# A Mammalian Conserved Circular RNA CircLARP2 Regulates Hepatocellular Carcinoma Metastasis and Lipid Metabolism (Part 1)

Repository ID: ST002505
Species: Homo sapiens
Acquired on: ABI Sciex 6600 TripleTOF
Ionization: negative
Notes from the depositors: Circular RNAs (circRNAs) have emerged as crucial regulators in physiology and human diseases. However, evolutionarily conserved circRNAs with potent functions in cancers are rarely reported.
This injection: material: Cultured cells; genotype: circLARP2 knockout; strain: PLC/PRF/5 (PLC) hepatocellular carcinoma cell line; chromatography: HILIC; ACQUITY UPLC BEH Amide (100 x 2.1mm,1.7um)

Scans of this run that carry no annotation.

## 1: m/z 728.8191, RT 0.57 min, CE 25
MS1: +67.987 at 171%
strong (>30%): 112.9851 174.9567 217.9152 217.9398 242.9440 304.9150 388.8941 456.8792 546.1022 599.7720 611.8351

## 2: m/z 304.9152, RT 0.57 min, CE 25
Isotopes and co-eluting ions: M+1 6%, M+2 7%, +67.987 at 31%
strong (>30%): 174.9559
medium (5-30%): 146.9608
weak (<5%): 304.9150

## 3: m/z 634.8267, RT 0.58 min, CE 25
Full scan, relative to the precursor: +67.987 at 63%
strong (>30%): 174.9561 195.2146 214.0057 248.1351 278.9148 294.8867 304.9152
medium (5-30%): 202.1716 204.1841

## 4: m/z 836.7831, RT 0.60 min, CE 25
strong (>30%): 112.9849 156.1292 304.9160 434.8740 607.6385
medium (5-30%): 215.0993 254.3213 479.3015

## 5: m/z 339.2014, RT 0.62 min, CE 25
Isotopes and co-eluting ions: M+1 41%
strong (>30%): 339.2006
medium (5-30%): 86.9277 146.9384 158.9268 214.2654 310.9231

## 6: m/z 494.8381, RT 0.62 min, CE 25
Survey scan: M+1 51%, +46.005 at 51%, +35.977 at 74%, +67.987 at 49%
strong (>30%): 123.8078 152.5804 195.1022 274.9076 456.2165

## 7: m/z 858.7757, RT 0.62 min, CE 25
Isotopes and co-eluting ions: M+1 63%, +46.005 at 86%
strong (>30%): 112.9848 124.3468 127.3175 174.9560 215.5069 523.8055

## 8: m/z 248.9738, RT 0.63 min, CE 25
strong (>30%): 112.9849 248.9740
medium (5-30%): 180.9123 180.9238
weak (<5%): 180.9732

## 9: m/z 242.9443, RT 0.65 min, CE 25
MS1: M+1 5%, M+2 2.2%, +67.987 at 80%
strong (>30%): 174.9559
medium (5-30%): 146.9608

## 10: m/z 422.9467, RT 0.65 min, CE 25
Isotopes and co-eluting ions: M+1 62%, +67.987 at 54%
strong (>30%): 214.3510 214.3711 218.9831 308.8916
medium (5-30%): 349.0429

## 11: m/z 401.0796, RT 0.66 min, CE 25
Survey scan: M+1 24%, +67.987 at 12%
strong (>30%): 112.9849 214.1410 313.0982 331.1100 357.0901
medium (5-30%): 129.9747 174.9565 180.9727 187.7799 248.9050 264.8747 264.9375

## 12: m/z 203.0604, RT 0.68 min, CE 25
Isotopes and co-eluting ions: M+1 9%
strong (>30%): 161.0130
medium (5-30%): 114.9381 118.9656 203.0603
weak (<5%): 156.9992 158.9976 184.8762 201.0451
